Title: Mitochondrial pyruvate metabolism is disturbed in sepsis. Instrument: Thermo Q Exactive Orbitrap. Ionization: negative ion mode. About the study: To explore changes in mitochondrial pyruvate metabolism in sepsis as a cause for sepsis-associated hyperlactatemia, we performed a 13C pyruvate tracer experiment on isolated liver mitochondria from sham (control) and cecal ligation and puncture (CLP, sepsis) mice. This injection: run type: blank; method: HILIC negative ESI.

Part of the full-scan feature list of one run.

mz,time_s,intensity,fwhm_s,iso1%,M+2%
113.024,69,3.4e6,126,-,-
147.030,69,3.5e5,3,-,-
115.921,69,7.1e6,8,-,-
199.061,69,4.4e5,196,-,-
147.030,74,3.5e5,12,-,-
218.959,74,3.4e5,5,-,-
184.136,75,3.4e6,11,-,-
114.056,76,4.5e6,33,-,-
115.921,78,6.0e6,4,-,-
235.978,78,1.0e6,2,-,-
291.988,79,9.0e5,46,-,-
268.941,79,4.6e5,33,-,-
218.959,81,3.9e5,12,-,-
233.978,81,3.5e5,29,-,-
115.921,83,5.8e6,4,-,-
249.977,83,2.8e6,50,-,-
207.967,83,1.3e6,50,-,-
147.030,83,3.2e5,4,-,-
115.921,87,6.3e6,8,-,-
235.978,87,9.3e5,3,-,-
147.030,90,3.8e5,5,-,-
186.100,91,1.2e7,4,6,2
246.120,91,6.7e6,4,9,3
222.076,91,3.2e6,4,-,-
124.066,91,2.2e6,3,-,-
232.105,91,1.9e6,4,8,-
185.094,91,1.8e6,3,-,-
177.965,91,1.5e6,4,-,-
303.037,91,1.1e6,4,-,-
224.073,91,9.2e5,4,-,-
167.083,91,7.1e5,3,-,-
373.206,91,5.7e5,3,-,-
106.919,91,5.4e5,5,-,-
93.050,91,5.4e5,3,-,-
241.004,91,5.1e5,4,-,-
168.089,91,4.9e5,3,-,-
92.043,91,4.9e5,4,-,-
302.040,91,4.8e5,4,-,-
91.037,91,4.3e5,4,-,-
245.114,91,4.2e5,4,-,-
116.043,91,4.2e5,5,-,-
105.050,91,4.1e5,3,-,-
184.087,91,4.0e5,3,-,-
284.076,91,3.7e5,4,-,-
90.924,91,3.2e5,5,-,-
362.060,91,3.2e5,4,-,-
262.115,91,3.1e5,3,-,-
249.095,92,1.0e6,4,-,-
363.058,92,3.7e5,4,-,-
115.921,94,5.5e6,5,-,-
116.929,97,1.3e7,5,-,-
115.921,100,1.1e7,3,-,-
147.030,100,3.2e5,8,-,-
116.921,102,2.0e6,16,7,-
113.926,102,8.2e5,16,-,-
326.105,102,3.7e5,3,-,-
130.944,102,6.9e6,16,-,-
224.073,102,6.9e5,10,-,-
117.919,102,4.6e5,15,-,-
101.934,102,3.6e5,16,-,-
147.030,104,3.7e5,5,-,-
166.015,104,3.3e5,14,-,-
302.232,104,4.4e6,5,18,-
158.119,104,4.0e6,14,-,-
174.113,104,8.3e5,15,-,-
290.146,104,7.5e5,5,-,-
288.217,104,5.3e5,5,-,-
262.115,104,4.6e5,5,-,-
130.087,104,4.3e5,14,-,-
276.131,104,3.6e5,5,-,-
274.115,104,3.3e5,6,-,-
141.017,105,1.3e7,4,-,-
186.077,105,5.7e5,11,-,-
128.950,107,3.3e5,16,-,-
115.040,108,3.3e6,364,-,-
75.009,108,2.8e6,80,-,-
318.227,108,4.4e5,13,-,-
100.934,108,3.8e6,16,-,-
131.944,108,8.0e5,16,-,-
368.152,108,5.1e5,9,-,-
223.020,108,4.1e5,13,-,-
159.122,109,3.5e5,13,-,-
119.035,109,2.6e6,129,-,-
147.030,111,3.6e5,12,-,-
141.017,111,1.3e7,5,-,-
116.929,112,9.7e6,5,-,-
161.046,116,1.2e7,4,-,-
411.934,118,1.0e6,50,-,-
412.932,118,7.6e5,45,-,-
410.937,118,5.4e5,52,-,-
236.971,121,1.1e7,95,-,-
370.921,122,9.9e5,57,7,-
369.923,122,9.0e5,60,9,8
413.930,123,4.0e5,46,-,-
161.046,124,1.2e7,6,-,-
116.929,124,8.9e6,6,-,-
447.901,124,5.3e5,52,-,-
371.919,124,3.3e5,55,-,-
448.899,126,5.1e5,64,-,-
116.929,132,8.1e6,5,-,-
115.921,133,4.8e6,8,-,-
207.967,133,5.6e5,76,-,-
147.030,133,3.1e5,21,-,-
116.929,136,9.9e6,8,-,-
235.978,138,9.6e5,4,-,-
141.017,139,8.6e6,4,-,-
116.929,141,8.3e6,4,-,-
161.046,141,1.2e7,3,-,-
115.921,142,4.9e6,4,-,-
116.929,143,8.6e6,2,-,-
116.929,148,9.8e6,16,-,-
141.017,148,8.7e6,11,-,-
115.921,148,4.9e6,4,-,-
115.921,154,4.2e6,4,-,-
161.046,162,1.2e7,4,-,-
141.017,162,8.2e6,9,-,-
116.929,163,8.4e6,2,-,-
141.017,166,8.5e6,5,-,-
116.929,169,9.1e6,15,-,-
161.046,173,1.2e7,4,-,-
141.017,173,8.6e6,9,-,-
115.921,173,4.7e6,24,-,-
161.046,177,1.2e7,3,-,-
141.017,180,8.2e6,6,-,-
116.929,182,8.5e6,15,-,-
115.921,182,4.1e6,10,-,-
161.046,184,1.2e7,4,-,-
141.017,184,8.3e6,5,-,-
113.024,184,2.4e6,37,-,-
161.046,189,1.2e7,4,-,-
161.046,193,1.2e7,5,-,-
141.017,193,8.9e6,13,-,-
161.046,197,1.1e7,2,-,-
116.929,200,7.5e6,2,-,-
119.035,205,1.8e6,15,-,-
161.046,206,1.2e7,5,-,-
161.046,209,1.1e7,2,-,-
115.921,209,3.7e6,3,-,-
161.046,212,1.1e7,3,-,-
113.024,212,2.1e6,3,-,-
115.921,213,3.7e6,7,-,-
116.929,221,8.2e6,7,-,-
115.921,221,3.9e6,52,-,-
161.046,230,1.2e7,9,-,-
141.017,230,9.8e6,9,-,-
116.929,230,8.1e6,5,-,-
119.035,230,2.2e6,36,-,-
161.046,233,1.2e7,2,-,-
116.929,233,8.0e6,8,-,-
116.929,240,7.5e6,5,-,-
116.929,244,8.5e6,14,-,-
141.017,251,9.7e6,3,-,-
116.929,251,9.0e6,4,-,-
161.046,253,1.2e7,8,-,-
141.019,253,3.5e5,9,-,-
116.929,255,8.1e6,4,-,-
161.046,259,1.2e7,4,-,-
141.017,264,1.2e7,6,-,-
116.929,265,1.0e7,12,-,-
141.017,269,1.1e7,7,-,-
161.046,269,1.1e7,2,-,-
115.921,269,3.3e6,18,-,-
161.046,277,1.1e7,4,-,-
116.929,279,9.9e6,6,-,-
141.017,283,1.1e7,2,-,-
141.017,285,1.2e7,4,-,-
99.009,285,1.0e6,6,-,-
147.030,285,3.1e5,5,-,-
161.046,286,1.1e7,21,-,-
115.921,288,3.3e6,9,-,-
156.013,288,2.5e6,288,-,-
116.929,292,1.1e7,8,-,-
141.017,298,1.2e7,7,-,-
115.921,298,2.9e6,15,-,-
116.929,307,1.1e7,3,-,-
96.970,307,1.9e6,125,-,-
141.017,309,1.3e7,11,-,-
161.046,309,1.2e7,9,-,-
161.046,312,1.2e7,5,-,-
147.030,315,3.3e5,12,-,-
141.017,316,1.2e7,4,-,-
116.929,319,1.2e7,13,-,-
161.046,319,1.2e7,9,-,-
113.024,319,2.5e6,10,-,-
113.024,321,2.3e6,2,-,-
141.017,322,1.2e7,2,-,-
113.024,324,2.2e6,4,-,-
116.929,325,1.2e7,5,-,-
147.030,332,3.3e5,15,-,-
161.046,332,1.3e7,21,-,-
115.921,332,3.1e6,50,-,-
113.024,332,2.5e6,7,-,-
113.024,338,2.4e6,6,-,-
113.024,342,2.4e6,7,-,-
213.078,344,2.1e6,276,-,-
161.046,347,1.1e7,8,-,-
176.093,347,3.1e5,339,-,-
155.002,347,4.9e6,226,-,-
194.906,348,9.1e5,123,-,-
114.056,351,2.7e6,176,-,-
161.046,356,1.2e7,6,-,-
113.024,356,2.4e6,9,-,-
161.046,360,1.0e7,3,-,-
156.103,364,5.2e6,100,-,-
157.106,366,4.4e5,202,-,-
202.987,370,9.0e5,221,-,-
161.046,371,1.3e7,30,-,-
113.024,371,2.7e6,60,-,-
158.119,374,8.6e6,6,9,-
335.077,374,8.9e5,6,11,-
240.121,374,6.4e5,6,-,-
334.079,375,5.6e5,6,-,-
302.962,378,1.1e6,131,-,-
448.899,378,4.9e5,86,-,-
369.923,379,4.3e5,65,-,-
257.924,380,6.1e5,102,-,-
447.901,385,5.1e5,88,-,-
370.921,386,3.9e5,93,-,-
210.999,388,9.4e5,380,-,-
222.955,392,7.6e5,104,-,-
161.046,395,9.4e6,5,-,-
179.073,398,8.8e5,4,-,-
273.031,399,7.0e5,8,-,-
156.085,399,2.3e6,8,-,-
112.098,399,1.2e6,7,-,-
274.029,399,1.1e6,8,-,-
239.094,399,7.5e5,8,-,-
139.081,399,6.3e5,7,-,-
156.088,399,5.8e5,7,-,-
138.074,399,5.6e5,7,-,-
261.075,399,3.4e5,9,-,-
155.079,400,4.9e5,8,-,-
161.046,402,1.1e7,9,-,-
75.009,402,3.3e6,100,-,-
208.950,405,4.0e6,45,-,-
115.921,406,3.8e6,50,-,-
132.067,407,5.6e5,232,-,-
155.002,409,7.1e6,62,-,-
101.024,409,4.4e6,201,-,-
89.024,409,3.4e6,105,-,-
98.061,412,5.4e5,226,-,-
161.046,413,1.0e7,3,-,-
303.960,413,1.9e6,138,-,-
184.896,413,1.2e6,126,-,-
211.919,413,5.9e5,160,-,-
183.898,413,5.7e5,110,-,-
187.010,413,4.0e5,151,-,-
308.170,415,4.1e5,192,-,-
289.944,417,3.1e5,88,-,-
113.024,420,2.3e6,2,-,-
115.921,420,4.0e6,12,-,-
353.942,421,7.6e5,162,-,-
368.152,424,5.7e5,140,-,-
384.965,424,3.5e5,135,-,-
323.189,424,3.2e5,177,-,-
113.024,426,2.3e6,6,-,-
113.024,430,2.4e6,5,-,-
308.206,431,3.1e5,205,-,-
113.024,433,2.4e6,2,-,-
304.957,434,4.0e5,122,-,-
280.175,435,6.5e5,195,-,-
190.108,435,3.3e5,237,-,-
139.040,437,4.7e5,11,-,-
115.921,439,4.7e6,18,-,-
262.165,444,1.0e6,226,-,-
139.040,445,4.4e5,8,-,-
234.969,448,3.1e5,9,-,-
322.185,450,1.6e6,220,-,-
385.963,450,3.7e5,145,-,-
161.046,452,1.2e7,10,-,-
217.003,452,6.6e6,101,-,-
115.921,452,5.8e6,15,-,-
174.947,452,4.1e5,143,-,-
306.191,452,4.0e5,220,-,-
140.108,457,3.1e6,253,-,-
213.078,459,8.4e5,4,-,-
155.002,460,1.0e7,54,-,-
161.046,462,1.2e7,9,-,-
115.921,462,6.2e6,9,-,-
101.024,462,6.0e6,54,-,-
89.024,462,5.5e6,54,-,-
75.009,462,5.5e6,54,-,-
103.040,463,8.3e6,48,-,-
234.970,463,3.2e5,18,-,-
213.078,464,7.8e5,6,-,-
141.015,464,6.8e5,4,-,-
115.921,467,6.3e6,5,-,-
161.046,470,1.1e7,7,-,-
115.921,473,6.6e6,5,-,-
213.078,474,7.5e5,12,-,-
115.921,475,6.3e6,2,-,-
318.227,476,1.3e6,79,-,-
354.175,476,3.8e5,208,-,-
213.078,482,6.5e5,2,-,-
240.121,482,6.2e5,80,-,-
115.921,485,7.8e6,9,-,-
159.122,485,5.9e5,84,-,-
338.199,485,5.0e5,108,-,-
213.078,486,6.7e5,4,-,-
345.274,486,3.6e5,62,-,-
213.078,488,6.1e5,8,-,-
155.002,492,1.2e7,30,-,-
218.898,492,3.2e5,75,-,-
301.129,493,3.8e5,108,-,-
158.119,495,7.1e6,100,-,-
115.921,495,9.2e6,7,-,-
115.921,497,1.0e7,2,-,-
300.126,497,3.7e6,129,-,-
280.167,499,5.2e5,72,-,-
213.078,500,6.6e5,16,-,-
401.129,501,9.6e5,87,18,-
316.121,503,7.4e5,199,-,-
202.145,503,3.7e5,22,-,-
172.134,504,8.4e5,39,-,-
234.981,504,3.2e5,111,-,-
178.973,506,1.5e6,79,-,-
240.870,506,1.4e6,55,-,-
301.126,506,3.3e5,101,-,-
305.022,506,8.1e5,62,-,-
234.872,507,8.6e5,54,-,-
220.898,507,4.6e5,84,-,-
134.895,508,4.8e5,27,-,-
143.021,508,3.9e5,55,-,-
115.921,509,1.2e7,14,-,-
238.869,511,9.9e5,58,-,-
118.927,514,1.2e6,73,-,-
186.885,514,3.4e5,130,-,-
239.871,515,5.2e5,54,-,-
156.999,515,4.5e5,104,-,-
194.906,515,3.5e5,27,-,-
96.970,516,7.7e6,86,-,-
112.004,516,3.7e5,187,-,-
115.921,516,1.2e7,3,-,-
237.871,516,8.7e5,62,-,-
242.872,516,5.5e5,57,-,-
139.038,516,5.5e5,41,-,-
234.969,516,3.8e5,32,-,-
154.947,516,3.7e5,35,-,-
114.934,517,2.0e6,75,-,-
143.991,517,1.0e6,44,-,-
435.946,517,3.8e5,124,-,-
95.025,517,3.5e5,471,-,-
156.005,517,3.3e5,76,-,-
174.113,518,1.8e6,314,-,-
176.960,518,3.9e5,76,-,-
171.986,519,3.3e5,27,-,-
316.977,519,6.2e6,130,-,-
223.020,519,2.9e6,75,7,-
318.973,519,2.5e6,125,-,-
213.908,519,1.7e6,147,-,-
399.979,519,1.6e6,67,-,-
290.952,519,1.0e6,126,-,-
175.962,519,7.2e5,134,-,-
202.026,519,4.5e5,76,-,-
161.914,520,7.1e5,32,-,-
203.023,520,5.3e5,160,-,-
239.945,520,3.8e5,39,-,-
320.970,520,3.5e5,117,-,-
99.009,521,1.8e6,181,-,-
237.950,521,9.0e5,36,-,-
221.955,521,8.0e5,153,-,-
393.962,521,4.3e5,161,-,-
122.025,521,4.9e6,83,-,-
217.003,522,1.1e7,65,6,-
317.975,522,1.0e7,104,8,-
208.950,522,7.2e6,119,-,-
271.939,522,6.0e6,159,-,-
117.929,522,4.7e6,82,8,-
201.025,522,4.1e6,171,7,-
238.968,522,3.0e6,161,-,-
153.056,522,1.8e6,178,-,-
172.958,522,1.8e6,69,-,-
219.978,522,1.7e6,35,-,-
190.949,522,1.6e6,24,-,-
299.005,522,1.4e6,79,-,-
398.981,522,1.3e6,91,-,-
147.020,522,1.1e6,454,-,-
156.991,522,1.1e6,72,-,-
270.942,522,9.5e5,158,-,-
212.910,522,9.0e5,123,-,-
89.926,522,7.2e5,158,-,-
183.027,522,6.3e5,50,-,-
158.939,522,6.1e5,39,-,-
295.910,522,5.5e5,105,-,-
238.948,522,5.3e5,26,-,-
205.963,522,5.2e5,68,-,-
400.976,522,4.7e5,104,-,-
191.984,522,4.4e5,120,-,-
90.924,522,4.1e5,27,-,-
261.028,522,4.1e5,35,-,-
412.932,522,3.8e5,161,-,-
300.983,522,3.7e5,35,-,-
188.017,522,3.6e5,29,-,-
272.952,522,3.6e5,20,-,-
264.965,522,3.6e5,29,-,-
273.950,522,3.2e5,27,-,-
136.991,522,3.1e5,53,-,-
191.947,522,1.5e6,24,-,-
283.027,522,7.7e5,68,-,-
240.968,522,7.3e5,148,-,-
